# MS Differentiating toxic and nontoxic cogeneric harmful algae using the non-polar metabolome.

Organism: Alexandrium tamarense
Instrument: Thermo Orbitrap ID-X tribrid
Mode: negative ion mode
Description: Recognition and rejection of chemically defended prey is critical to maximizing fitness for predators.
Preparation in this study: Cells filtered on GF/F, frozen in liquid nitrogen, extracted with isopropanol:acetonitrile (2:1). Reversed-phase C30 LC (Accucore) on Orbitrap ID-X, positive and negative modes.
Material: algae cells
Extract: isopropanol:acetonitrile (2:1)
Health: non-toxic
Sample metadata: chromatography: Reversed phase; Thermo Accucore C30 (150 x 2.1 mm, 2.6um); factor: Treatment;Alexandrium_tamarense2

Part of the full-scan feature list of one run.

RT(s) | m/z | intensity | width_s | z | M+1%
54 | 329.160 | 2.0e6 | 9 | - | -
54 | 385.187 | 1.8e6 | 10 | - | -
54 | 429.213 | 1.7e6 | 10 | 1 | 28
54 | 413.218 | 1.6e6 | 11 | - | -
54 | 373.187 | 1.6e6 | 9 | - | -
54 | 297.171 | 1.6e6 | 10 | - | -
54 | 473.240 | 1.5e6 | 10 | 1 | 35
54 | 445.208 | 1.5e6 | 9 | - | -
54 | 369.192 | 1.5e6 | 10 | - | -
55 | 357.192 | 2.5e6 | 10 | - | -
55 | 311.187 | 2.0e6 | 11 | 1 | 24
55 | 229.145 | 2.0e6 | 8 | - | -
55 | 415.198 | 2.0e6 | 10 | 1 | 27
55 | 459.224 | 1.9e6 | 10 | 1 | 25
55 | 443.229 | 1.8e6 | 13 | 1 | 29
55 | 327.181 | 1.7e6 | 9 | - | -
55 | 399.202 | 1.5e6 | 10 | - | -
55 | 283.155 | 1.5e6 | 9 | - | -
55 | 487.256 | 1.4e6 | 12 | - | -
55 | 371.207 | 2.1e6 | 9 | 1 | 23
55 | 387.202 | 2.1e6 | 9 | - | -
55 | 242.177 | 1.6e6 | 5 | - | -
55 | 383.207 | 1.4e6 | 12 | - | -
55 | 315.181 | 1.4e6 | 9 | - | -
56 | 255.161 | 2.2e6 | 8 | - | -
56 | 241.145 | 2.2e6 | 7 | - | -
56 | 285.171 | 1.9e6 | 8 | - | -
56 | 415.234 | 1.6e6 | 10 | 1 | 21
56 | 401.218 | 1.5e6 | 10 | - | -
56 | 469.245 | 1.4e6 | 12 | - | -
56 | 341.197 | 2.2e6 | 12 | 1 | 23
57 | 343.212 | 1.8e6 | 10 | - | -
57 | 385.223 | 1.8e6 | 13 | - | -
58 | 299.187 | 4.4e6 | 8 | 1 | 18
58 | 325.202 | 3.9e6 | 9 | 1 | 19
58 | 313.202 | 3.0e6 | 11 | 1 | 20
58 | 399.239 | 2.2e6 | 15 | - | -
58 | 427.234 | 1.8e6 | 12 | 1 | 26
58 | 471.261 | 1.5e6 | 17 | 1 | 33
58 | 397.223 | 1.4e6 | 13 | 1 | 29
58 | 562.315 | 8.3e6 | 7 | 1 | 27
58 | 457.245 | 1.8e6 | 12 | 1 | 26
58 | 455.266 | 1.6e6 | 19 | - | -
59 | 429.250 | 1.5e6 | 15 | 1 | 28
60 | 572.343 | 3.4e6 | 8 | 1 | 36
60 | 693.458 | 3.0e6 | 10 | 1 | 42
60 | 269.176 | 2.6e6 | 10 | 1 | 18
60 | 425.255 | 1.4e6 | 17 | - | -
60 | 271.192 | 5.2e6 | 8 | 1 | 18
60 | 339.217 | 3.2e6 | 12 | - | -
60 | 355.212 | 2.5e6 | 12 | - | -
60 | 357.228 | 2.5e6 | 12 | 1 | 25
60 | 729.435 | 2.5e6 | 8 | 1 | 41
60 | 526.340 | 2.3e6 | 7 | 1 | 29
60 | 413.255 | 2.3e6 | 18 | - | -
60 | 369.228 | 2.2e6 | 16 | 1 | 20
60 | 243.161 | 2.1e6 | 10 | 1 | 12
60 | 686.321 | 1.9e6 | 6 | 1 | 45
60 | 469.281 | 1.8e6 | 17 | - | -
60 | 441.250 | 1.6e6 | 14 | 1 | 26
60 | 301.202 | 1.5e6 | 9 | 1 | 17
60 | 411.239 | 1.5e6 | 17 | - | -
60 | 427.270 | 1.5e6 | 27 | - | -
61 | 213.056 | 2.0e6 | 6 | 1 | 16
62 | 285.207 | 3.4e6 | 8 | - | -
62 | 383.244 | 2.5e6 | 23 | 1 | 22
63 | 158.975 | 3.2e6 | 36 | - | -
63 | 353.233 | 2.3e6 | 14 | - | -
64 | 283.192 | 4.5e6 | 10 | - | -
64 | 327.218 | 2.9e6 | 18 | - | -
64 | 257.176 | 1.6e6 | 9 | 1 | 17
66 | 397.260 | 1.7e6 | 28 | - | -
67 | 385.259 | 1.7e6 | 19 | 1 | 28
67 | 299.223 | 1.5e6 | 12 | - | -
69 | 367.249 | 2.8e6 | 15 | - | -
70 | 341.233 | 7.5e6 | 11 | 1 | 24
70 | 441.286 | 1.5e6 | 32 | - | -
71 | 297.207 | 2.8e6 | 19 | 1 | 20
75 | 355.249 | 3.4e6 | 19 | - | -
75 | 170.833 | 2.3e6 | 30 | 1 | 8
75 | 399.275 | 2.1e6 | 24 | - | -
76 | 719.349 | 4.7e6 | 9 | 1 | 39
77 | 265.148 | 3.0e6 | 9 | 1 | 12
79 | 313.239 | 7.7e6 | 10 | 1 | 22
79 | 293.140 | 1.9e6 | 8 | 1 | 17
80 | 297.153 | 1.3e7 | 10 | 1 | 19
81 | 985.517 | 2.3e6 | 18 | 1 | 59
81 | 343.249 | 2.1e6 | 11 | 1 | 23
81 | 381.264 | 2.0e6 | 22 | - | -
82 | 327.254 | 4.5e6 | 9 | 1 | 18
83 | 311.223 | 3.3e6 | 18 | - | -
83 | 369.264 | 2.6e6 | 24 | 1 | 25
83 | 425.291 | 1.4e6 | 46 | - | -
85 | 555.281 | 5.2e6 | 8 | 1 | 32
85 | 395.280 | 1.4e6 | 25 | - | -
86 | 325.238 | 4.7e6 | 16 | 1 | 23
88 | 321.174 | 2.7e6 | 8 | 1 | 17
89 | 168.836 | 1.4e6 | 30 | - | -
90 | 557.296 | 4.7e6 | 8 | 1 | 29
92 | 311.169 | 3.5e7 | 9 | 1 | 18
95 | 506.335 | 7.2e6 | 8 | 1 | 29
95 | 383.280 | 8.5e6 | 10 | 1 | 23
97 | 409.296 | 2.1e6 | 15 | - | -
98 | 421.227 | 8.0e6 | 7 | 1 | 20
100 | 297.244 | 2.9e6 | 6 | 1 | 19
100 | 441.323 | 2.6e6 | 21 | 1 | 28
103 | 371.280 | 1.8e6 | 8 | 1 | 24
103 | 606.364 | 3.4e7 | 7 | 1 | 34
103 | 397.296 | 3.5e6 | 14 | 1 | 24
103 | 448.261 | 3.2e6 | 6 | 1 | 24
104 | 355.285 | 1.2e7 | 7 | 1 | 22
104 | 423.312 | 1.7e6 | 25 | - | -
104 | 293.180 | 1.4e6 | 7 | 1 | 17
104 | 365.269 | 1.4e6 | 6 | 1 | 26
104 | 583.312 | 1.4e6 | 6 | 1 | 40
104 | 439.307 | 1.6e6 | 40 | 1 | 33
105 | 325.184 | 3.9e7 | 8 | 1 | 19
107 | 369.301 | 5.8e6 | 7 | 1 | 21
107 | 170.833 | 1.6e6 | 4 | - | -
108 | 339.254 | 2.6e6 | 23 | 1 | 21
108 | 385.296 | 3.3e6 | 9 | 1 | 23
108 | 509.298 | 1.6e6 | 6 | 1 | 24
109 | 313.239 | 1.5e6 | 10 | 1 | 21
111 | 367.285 | 7.6e6 | 6 | 1 | 24
111 | 399.312 | 2.3e6 | 6 | 1 | 26
111 | 564.375 | 2.2e6 | 6 | 1 | 25
111 | 555.284 | 2.0e6 | 6 | 1 | 24
111 | 483.334 | 1.7e6 | 24 | 1 | 27
111 | 437.328 | 1.4e6 | 24 | 1 | 33
111 | 341.269 | 2.0e6 | 6 | 1 | 21
111 | 453.323 | 1.4e6 | 33 | 1 | 31
112 | 497.349 | 1.8e6 | 29 | 1 | 38
112 | 257.213 | 1.7e6 | 6 | 1 | 17
113 | 378.203 | 2.7e6 | 3 | 1 | 9
113 | 534.366 | 1.4e7 | 5 | 1 | 27
114 | 377.200 | 1.4e7 | 6 | 1 | 20
114 | 477.126 | 3.2e6 | 4 | 1 | 18
114 | 755.408 | 2.4e6 | 4 | 1 | 43
114 | 295.228 | 2.3e6 | 5 | 1 | 18
115 | 353.269 | 3.2e6 | 13 | 1 | 23
115 | 717.408 | 1.8e6 | 4 | 1 | 45
116 | 711.399 | 1.4e6 | 3 | 1 | 30
117 | 339.199 | 1.3e7 | 6 | 1 | 19
117 | 669.184 | 8.7e6 | 6 | 1 | 42
117 | 341.212 | 1.5e6 | 4 | 1 | 24
118 | 425.327 | 1.1e7 | 8 | 1 | 28
118 | 451.343 | 2.5e6 | 9 | 1 | 30
118 | 327.254 | 1.9e6 | 8 | 1 | 24
118 | 381.243 | 1.4e6 | 4 | 1 | 26
119 | 367.228 | 4.1e6 | 4 | 1 | 24
119 | 411.312 | 3.6e6 | 19 | - | -
120 | 271.228 | 2.0e6 | 6 | 1 | 17
120 | 821.436 | 1.9e6 | 6 | - | -
120 | 474.344 | 1.9e6 | 5 | 1 | 30
120 | 534.366 | 8.6e7 | 4 | 1 | 31
120 | 1023.732 | 3.5e6 | 3 | 1 | 62
122 | 483.370 | 6.0e6 | 12 | 1 | 29
122 | 469.354 | 3.2e6 | 13 | - | -
123 | 497.386 | 3.1e6 | 12 | 1 | 31
123 | 467.338 | 1.9e6 | 34 | - | -
124 | 481.354 | 2.1e6 | 17 | 1 | 35
124 | 339.290 | 5.5e6 | 4 | 1 | 23
125 | 675.354 | 8.6e6 | 5 | 1 | 43
125 | 473.283 | 4.7e6 | 4 | 1 | 31
125 | 413.327 | 3.1e6 | 8 | 1 | 22
125 | 683.200 | 2.2e6 | 4 | 1 | 45
125 | 407.317 | 1.8e6 | 4 | 1 | 29
125 | 158.975 | 4.7e6 | 7 | - | -
125 | 655.205 | 1.8e6 | 4 | 1 | 43
126 | 639.173 | 4.1e6 | 3 | 1 | 48
126 | 685.179 | 1.8e6 | 4 | 1 | 45
127 | 397.332 | 1.9e7 | 6 | 1 | 26
127 | 369.301 | 7.5e6 | 6 | 1 | 24
127 | 321.210 | 2.5e6 | 4 | 1 | 21
127 | 341.269 | 3.8e6 | 6 | 1 | 20
127 | 465.359 | 2.4e6 | 8 | 1 | 33
127 | 499.365 | 1.8e6 | 9 | 1 | 29
128 | 427.343 | 9.8e6 | 5 | 1 | 30
128 | 427.307 | 1.8e6 | 6 | 1 | 34
128 | 581.405 | 1.7e6 | 15 | 1 | 43
128 | 555.390 | 1.5e6 | 24 | - | -
128 | 411.348 | 1.0e7 | 4 | 1 | 27
128 | 439.343 | 4.4e6 | 22 | - | -
128 | 523.402 | 2.8e6 | 19 | 1 | 36
129 | 437.247 | 6.2e6 | 4 | 1 | 26
129 | 397.275 | 5.5e6 | 4 | 1 | 29
129 | 453.359 | 5.1e6 | 18 | 1 | 29
129 | 511.401 | 3.7e6 | 7 | 1 | 35
129 | 525.381 | 3.2e6 | 14 | 1 | 29
129 | 539.397 | 3.1e6 | 11 | 1 | 34
129 | 509.386 | 2.7e6 | 22 | 1 | 30
129 | 495.370 | 2.4e6 | 12 | 1 | 31
129 | 485.386 | 2.0e6 | 6 | 1 | 38
129 | 583.421 | 1.9e6 | 14 | 1 | 33
129 | 847.488 | 1.7e6 | 3 | 1 | 50
129 | 511.365 | 1.7e6 | 23 | 1 | 32
129 | 471.370 | 1.6e6 | 7 | 1 | 32
129 | 527.397 | 1.6e6 | 12 | 1 | 32
129 | 653.463 | 1.5e6 | 9 | 1 | 41
129 | 565.410 | 1.4e6 | 14 | 1 | 41
129 | 551.397 | 1.4e6 | 14 | 1 | 42
129 | 485.349 | 1.4e6 | 6 | 1 | 28
129 | 413.364 | 1.4e6 | 6 | 1 | 32
129 | 409.332 | 1.0e7 | 4 | 1 | 25
129 | 441.359 | 5.7e6 | 5 | 1 | 26
129 | 811.533 | 4.7e6 | 3 | 1 | 52
129 | 553.412 | 2.8e6 | 15 | 1 | 35
129 | 501.196 | 2.2e6 | 4 | 1 | 25
129 | 597.437 | 2.1e6 | 9 | - | -
129 | 595.421 | 1.9e6 | 16 | - | -
129 | 569.405 | 1.8e6 | 12 | - | -
129 | 609.437 | 1.5e6 | 9 | 1 | 46
129 | 639.448 | 1.4e6 | 20 | 1 | 39
129 | 479.375 | 1.4e6 | 20 | 1 | 42
130 | 835.452 | 3.3e7 | 3 | 1 | 45
130 | 447.276 | 2.5e6 | 6 | - | -
130 | 747.367 | 1.9e6 | 5 | 2 | 74
130 | 395.247 | 1.5e6 | 3 | - | -
130 | 425.364 | 1.4e6 | 13 | - | -
130 | 271.228 | 1.7e6 | 4 | - | -
131 | 383.317 | 4.9e6 | 5 | 1 | 25
131 | 381.301 | 3.7e6 | 8 | 1 | 25
132 | 653.189 | 1.4e7 | 4 | 1 | 38
132 | 739.431 | 5.0e6 | 4 | 1 | 40
132 | 1007.523 | 2.2e6 | 7 | 1 | 57
132 | 667.168 | 1.5e6 | 4 | 1 | 40
133 | 849.468 | 1.2e7 | 4 | 1 | 45
133 | 686.427 | 2.2e6 | 3 | 1 | 46
133 | 170.833 | 2.1e6 | 5 | - | -
134 | 707.388 | 9.4e6 | 3 | 2 | 77
134 | 423.348 | 2.8e6 | 12 | 1 | 29
134 | 803.426 | 2.2e6 | 3 | 1 | 51
134 | 168.836 | 1.4e6 | 4 | - | -
134 | 467.375 | 1.0e7 | 10 | 1 | 30
134 | 355.285 | 4.0e6 | 6 | 1 | 20
134 | 862.938 | 1.4e6 | 3 | - | -
135 | 737.415 | 6.2e6 | 3 | 1 | 40
135 | 377.142 | 2.8e6 | 3 | 1 | 17
135 | 703.145 | 1.8e6 | 4 | 1 | 38
136 | 914.564 | 3.9e6 | 3 | 1 | 57
136 | 299.259 | 4.2e6 | 4 | 1 | 24
136 | 430.318 | 2.1e6 | 3 | 1 | 18
137 | 395.317 | 4.1e6 | 8 | 1 | 24
137 | 784.522 | 1.7e6 | 3 | 1 | 54
138 | 525.417 | 5.4e6 | 8 | 1 | 32
138 | 437.364 | 2.5e6 | 8 | 1 | 27
138 | 845.470 | 2.5e6 | 6 | 1 | 53
138 | 1035.554 | 2.1e6 | 6 | 1 | 66
139 | 562.396 | 6.6e6 | 4 | 1 | 29
139 | 455.375 | 3.5e6 | 7 | 1 | 33
139 | 449.364 | 1.7e6 | 4 | 1 | 27
139 | 1019.559 | 1.4e6 | 10 | 1 | 65
139 | 555.426 | 1.4e6 | 13 | - | -
139 | 327.233 | 4.2e6 | 4 | 1 | 25
139 | 427.158 | 3.4e6 | 3 | 1 | 20
139 | 365.248 | 2.5e6 | 3 | 1 | 28
139 | 327.127 | 2.3e6 | 3 | 1 | 15
139 | 875.520 | 2.1e6 | 4 | 1 | 49
139 | 707.420 | 2.0e6 | 4 | 1 | 41
139 | 541.412 | 1.8e6 | 12 | 1 | 43
139 | 808.455 | 1.5e6 | 4 | 1 | 26
140 | 381.337 | 8.3e6 | 4 | 1 | 25
140 | 863.483 | 4.4e7 | 3 | 1 | 47
140 | 889.499 | 2.1e6 | 7 | 1 | 45
141 | 411.348 | 1.0e7 | 7 | - | -
141 | 440.383 | 3.6e6 | 7 | 1 | 14
141 | 313.275 | 2.0e6 | 10 | 1 | 21
142 | 923.589 | 5.3e6 | 4 | 1 | 58
143 | 367.264 | 6.3e7 | 3 | 1 | 27
143 | 729.365 | 1.8e7 | 3 | 1 | 34
143 | 469.390 | 1.3e7 | 6 | 1 | 29
143 | 439.380 | 1.3e7 | 7 | - | -
143 | 497.349 | 1.4e6 | 6 | 1 | 28
144 | 783.457 | 5.1e6 | 3 | 1 | 46
144 | 369.301 | 4.2e6 | 9 | 1 | 29
144 | 909.481 | 3.4e6 | 4 | 1 | 56
144 | 807.451 | 3.1e6 | 3 | - | -
144 | 412.351 | 2.9e6 | 6 | - | -
144 | 537.417 | 2.4e6 | 12 | 1 | 40
144 | 493.391 | 2.1e6 | 6 | 1 | 33
144 | 942.595 | 2.0e6 | 3 | 1 | 68
144 | 693.389 | 1.0e7 | 3 | 1 | 37
144 | 831.457 | 9.5e6 | 3 | 1 | 47
144 | 453.395 | 9.2e6 | 5 | 1 | 32
144 | 451.380 | 8.5e6 | 4 | 1 | 31
144 | 429.195 | 6.7e6 | 4 | 1 | 24
144 | 495.406 | 6.3e6 | 6 | 1 | 31
144 | 481.391 | 5.5e6 | 5 | 1 | 28
144 | 409.332 | 4.9e6 | 4 | 1 | 28
144 | 666.536 | 3.9e6 | 3 | 1 | 20
144 | 313.239 | 3.4e6 | 3 | 1 | 19
144 | 953.509 | 2.9e6 | 4 | 1 | 61
144 | 567.426 | 2.8e6 | 20 | - | -
144 | 869.574 | 2.3e6 | 3 | 1 | 57
144 | 527.433 | 2.3e6 | 6 | 1 | 27
144 | 566.328 | 2.0e6 | 3 | - | -
144 | 513.417 | 1.7e6 | 9 | 1 | 42
144 | 507.407 | 1.7e6 | 14 | 1 | 42
144 | 611.452 | 1.6e6 | 14 | 1 | 48
144 | 651.484 | 1.6e6 | 6 | 1 | 43
144 | 853.477 | 1.6e6 | 4 | 1 | 58
144 | 665.500 | 1.5e6 | 6 | 1 | 46
144 | 881.449 | 1.5e6 | 4 | - | -
144 | 695.510 | 1.5e6 | 12 | 1 | 38
144 | 623.452 | 1.5e6 | 14 | 1 | 52
144 | 593.442 | 1.4e6 | 5 | 1 | 38
144 | 607.458 | 1.4e6 | 10 | 1 | 36
145 | 667.532 | 1.8e7 | 3 | 1 | 42
145 | 483.406 | 1.1e7 | 5 | 1 | 29
145 | 383.316 | 1.1e7 | 3 | 1 | 21
145 | 891.515 | 5.1e6 | 3 | 1 | 52
145 | 523.438 | 4.5e6 | 5 | 1 | 32
145 | 551.433 | 3.9e6 | 6 | 1 | 31
145 | 553.449 | 3.7e6 | 7 | 1 | 42
145 | 581.442 | 3.6e6 | 11 | 1 | 35
145 | 565.447 | 3.4e6 | 6 | 1 | 36
145 | 595.457 | 3.0e6 | 6 | 1 | 33
145 | 609.473 | 2.9e6 | 7 | 1 | 35
145 | 465.396 | 2.6e6 | 11 | - | -
145 | 541.449 | 2.4e6 | 6 | 1 | 29
145 | 583.457 | 2.4e6 | 10 | 1 | 30
145 | 395.353 | 2.2e6 | 4 | 1 | 37
145 | 569.442 | 2.1e6 | 7 | 1 | 29
145 | 639.484 | 2.0e6 | 8 | 1 | 48
145 | 637.468 | 2.0e6 | 6 | 1 | 43
145 | 625.468 | 1.9e6 | 14 | 1 | 36
145 | 455.411 | 1.9e6 | 5 | 1 | 26
145 | 681.494 | 1.8e6 | 6 | 1 | 49
145 | 685.435 | 1.8e6 | 4 | 1 | 46
145 | 365.246 | 1.7e6 | 3 | - | -
145 | 597.473 | 1.4e6 | 7 | 1 | 38
145 | 425.364 | 1.0e7 | 4 | 1 | 28
145 | 539.433 | 3.1e6 | 8 | - | -
145 | 595.361 | 2.6e6 | 3 | - | -
145 | 535.438 | 2.5e6 | 5 | 1 | 31
145 | 873.501 | 1.5e6 | 6 | 1 | 53
146 | 844.543 | 6.3e6 | 3 | 1 | 51
146 | 441.359 | 3.8e6 | 5 | 1 | 26
146 | 693.548 | 2.2e6 | 3 | 1 | 36
146 | 653.500 | 1.5e6 | 12 | 1 | 43
146 | 509.422 | 9.0e6 | 10 | 1 | 31
146 | 158.975 | 5.9e6 | 7 | - | -
146 | 379.158 | 2.0e6 | 3 | - | -
146 | 568.466 | 1.8e6 | 12 | - | -
147 | 810.501 | 2.1e6 | 3 | 1 | 48
149 | 695.453 | 2.8e6 | 3 | 1 | 44
149 | 299.259 | 1.8e6 | 4 | 1 | 19
150 | 548.361 | 3.3e6 | 3 | 1 | 33
150 | 313.275 | 2.1e6 | 4 | 1 | 21
150 | 657.375 | 1.6e6 | 4 | 1 | 35
151 | 423.348 | 3.1e6 | 10 | 1 | 31
151 | 467.411 | 1.4e6 | 12 | - | -
151 | 567.462 | 4.5e6 | 13 | - | -
152 | 327.290 | 4.5e6 | 3 | 1 | 24
152 | 581.478 | 2.3e6 | 12 | 1 | 43
152 | 915.576 | 3.3e6 | 3 | 1 | 61
153 | 491.411 | 1.4e6 | 4 | 1 | 30
154 | 695.404 | 2.5e6 | 4 | 1 | 36
154 | 497.422 | 3.1e6 | 15 | 1 | 34
154 | 479.411 | 1.8e6 | 9 | - | -
155 | 973.517 | 3.6e7 | 3 | 1 | 60
156 | 757.420 | 7.0e6 | 5 | 1 | 45
157 | 423.384 | 1.6e7 | 3 | 1 | 29
157 | 341.306 | 5.4e6 | 4 | 1 | 22
157 | 453.395 | 2.7e7 | 3 | 1 | 31
157 | 481.427 | 1.7e7 | 4 | 1 | 33
157 | 757.397 | 1.5e7 | 3 | 1 | 38
157 | 397.332 | 6.9e6 | 4 | 1 | 29
157 | 158.975 | 4.1e6 | 4 | - | -
157 | 870.522 | 3.1e6 | 3 | 1 | 54
157 | 595.494 | 2.9e6 | 8 | 1 | 42
157 | 385.343 | 2.3e6 | 2 | - | -
157 | 623.489 | 2.3e6 | 10 | 1 | 40
157 | 569.478 | 1.9e6 | 4 | 1 | 38
157 | 625.504 | 1.8e6 | 5 | 1 | 38
157 | 593.478 | 1.8e6 | 4 | 1 | 41
157 | 651.520 | 1.7e6 | 3 | 1 | 44
157 | 579.463 | 1.7e6 | 4 | - | -
157 | 555.462 | 1.4e6 | 6 | 1 | 38
157 | 607.494 | 1.4e6 | 12 | 1 | 58
158 | 511.438 | 1.4e7 | 3 | 1 | 35
158 | 495.443 | 9.9e6 | 3 | 1 | 35
158 | 355.158 | 6.6e6 | 3 | 1 | 15
158 | 508.365 | 5.5e6 | 3 | 1 | 29
158 | 537.454 | 5.3e6 | 3 | 1 | 37
158 | 493.427 | 5.2e6 | 3 | 1 | 29
158 | 551.469 | 5.0e6 | 3 | - | -
158 | 355.321 | 2.8e6 | 3 | 1 | 26
158 | 469.390 | 2.5e6 | 4 | 1 | 27
158 | 698.467 | 2.5e6 | 3 | 1 | 43
158 | 437.364 | 2.4e6 | 10 | - | -
158 | 735.451 | 2.0e6 | 3 | 1 | 52
158 | 637.505 | 1.9e6 | 4 | 1 | 33
158 | 963.533 | 1.8e6 | 3 | 1 | 55
158 | 665.536 | 1.5e6 | 9 | 1 | 50
158 | 681.531 | 1.5e6 | 4 | 1 | 40
159 | 525.454 | 5.8e6 | 3 | 1 | 37
159 | 664.479 | 2.9e6 | 3 | 1 | 37
160 | 975.531 | 2.0e8 | 4 | 1 | 55
160 | 1906.068 | 4.7e6 | 4 | 1 | 116
